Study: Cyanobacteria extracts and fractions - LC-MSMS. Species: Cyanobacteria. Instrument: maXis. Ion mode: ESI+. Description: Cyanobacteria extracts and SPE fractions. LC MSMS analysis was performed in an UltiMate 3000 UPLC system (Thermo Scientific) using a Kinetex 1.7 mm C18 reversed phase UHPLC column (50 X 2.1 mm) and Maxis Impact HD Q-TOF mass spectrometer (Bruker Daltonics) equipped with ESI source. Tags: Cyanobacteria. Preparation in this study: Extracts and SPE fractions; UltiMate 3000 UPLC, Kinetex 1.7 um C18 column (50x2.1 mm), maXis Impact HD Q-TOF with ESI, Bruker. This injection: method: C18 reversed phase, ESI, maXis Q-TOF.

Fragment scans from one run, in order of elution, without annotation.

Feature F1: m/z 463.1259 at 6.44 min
mz,intensity
207.015,21
223.047,58
224.048,12
225.027,91
226.028,17
281.038,34
284.998,14
299.050,100
300.051,29
301.048,14

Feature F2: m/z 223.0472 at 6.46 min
mz,intensity
136.983,6
156.059,8
178.941,8
189.008,7
190.983,76
191.983,8
207.015,50
208.994,100
209.994,12
210.994,8

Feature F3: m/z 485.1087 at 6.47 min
mz,intensity
207.008,1
223.050,1
227.028,1
286.988,1
297.018,1
299.048,1
301.054,1
313.193,1
485.109,100

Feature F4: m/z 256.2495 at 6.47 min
mz,intensity
83.055,6
88.046,10
102.064,20
116.084,5
164.961,5
176.918,6
256.249,100

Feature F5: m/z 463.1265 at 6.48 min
mz,intensity
207.015,22
223.047,62
224.048,15
225.027,89
226.028,17
281.037,38
299.050,100
300.050,33
301.047,17
355.061,12

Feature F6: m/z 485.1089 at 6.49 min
mz,intensity
130.978,1
169.082,1
207.017,1
216.907,1
225.041,1
226.023,1
251.025,1
313.024,1
439.250,1
485.108,100

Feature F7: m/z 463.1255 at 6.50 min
mz,intensity
207.015,20
223.047,53
224.047,15
225.027,78
226.027,18
281.037,36
282.037,14
299.050,100
300.052,29
301.047,15

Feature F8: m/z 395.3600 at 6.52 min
mz,intensity
95.057,28
105.043,25
131.061,28
133.077,49
145.078,100
147.094,50
157.079,29
159.095,99
173.112,31
395.360,85

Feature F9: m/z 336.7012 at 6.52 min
mz,intensity
95.056,18
98.947,50
116.959,21
145.077,23
158.973,100
176.987,40
255.197,12
293.166,22
311.180,30
329.190,23

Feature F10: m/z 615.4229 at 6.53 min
mz,intensity
131.060,2
133.076,3
147.094,3
158.974,4
159.096,4
176.991,1
395.360,12
396.369,4
571.364,2
615.424,100

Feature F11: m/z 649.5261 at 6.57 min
mz,intensity
95.057,17
97.073,16
109.074,18
111.090,13
123.092,14
415.424,48
416.427,16
433.435,100
434.438,36
451.446,12

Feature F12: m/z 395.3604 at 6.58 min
mz,intensity
95.057,41
107.060,27
133.077,49
145.078,76
147.094,52
157.079,60
159.094,100
173.076,91
191.088,81
395.359,56

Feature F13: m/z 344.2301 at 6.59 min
mz,intensity
98.947,19
124.965,12
158.973,18
263.200,92
263.703,30
267.149,12
272.205,38
295.181,12
341.228,14
344.230,100

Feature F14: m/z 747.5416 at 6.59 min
mz,intensity
313.197,1
331.205,1
353.256,1
387.236,1
415.229,1
419.286,1
745.527,3
747.542,100

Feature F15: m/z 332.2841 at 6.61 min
mz,intensity
81.040,50
93.041,32
95.057,37
105.043,33
107.059,33
109.075,37
121.076,100
147.094,32
149.110,66
161.110,42

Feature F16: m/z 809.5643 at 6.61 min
mz,intensity
344.230,1
353.257,1
383.308,1
411.355,1
479.345,1
481.327,2
671.506,1
809.565,100

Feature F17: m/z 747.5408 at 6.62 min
mz,intensity
89.030,2
133.060,3
177.092,3
331.207,4
411.361,3
449.298,3
613.406,3
614.405,2
745.529,32
747.542,100

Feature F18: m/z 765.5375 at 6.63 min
mz,intensity
411.356,1
765.537,100

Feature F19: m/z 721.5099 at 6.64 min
mz,intensity
721.510,100

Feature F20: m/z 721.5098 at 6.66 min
mz,intensity
721.509,100

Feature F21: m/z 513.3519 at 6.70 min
mz,intensity
133.061,1
281.176,1
457.346,9
458.352,2
477.330,6
497.317,2
498.321,1
511.333,1
511.379,1
513.353,100

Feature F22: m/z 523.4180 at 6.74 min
mz,intensity
71.053,9
85.071,19
89.030,100
117.065,5
133.062,99
134.065,7
177.092,36
197.208,7
283.162,5
327.192,6

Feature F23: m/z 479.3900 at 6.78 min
mz,intensity
71.054,8
85.071,19
89.030,100
90.034,6
97.073,6
133.062,86
134.066,8
177.092,22
259.160,6
443.348,10

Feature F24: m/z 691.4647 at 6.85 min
mz,intensity
167.121,18
239.223,26
259.176,99
313.263,100
497.417,56
498.420,21
557.177,17
601.170,42
602.173,30
689.222,27

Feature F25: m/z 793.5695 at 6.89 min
mz,intensity
397.261,1
409.286,1
791.458,1
793.569,100

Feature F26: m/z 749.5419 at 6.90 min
mz,intensity
746.486,1
747.524,1
749.542,100

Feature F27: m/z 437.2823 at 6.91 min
mz,intensity
95.058,11
109.037,11
124.871,19
126.869,20
135.092,14
315.180,23
357.224,19
434.320,11
435.302,20
437.281,100

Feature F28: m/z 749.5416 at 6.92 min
mz,intensity
746.528,1
747.525,1
749.542,100

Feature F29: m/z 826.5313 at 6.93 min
mz,intensity
89.030,1
133.062,2
144.054,1
166.069,1
177.093,1
188.084,1
823.527,1
824.052,2
824.553,2
826.531,100

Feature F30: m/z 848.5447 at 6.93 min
mz,intensity
133.061,3
283.251,3
370.249,4
486.294,4
804.513,5
845.519,4
845.578,3
846.515,3
846.574,3
848.544,100
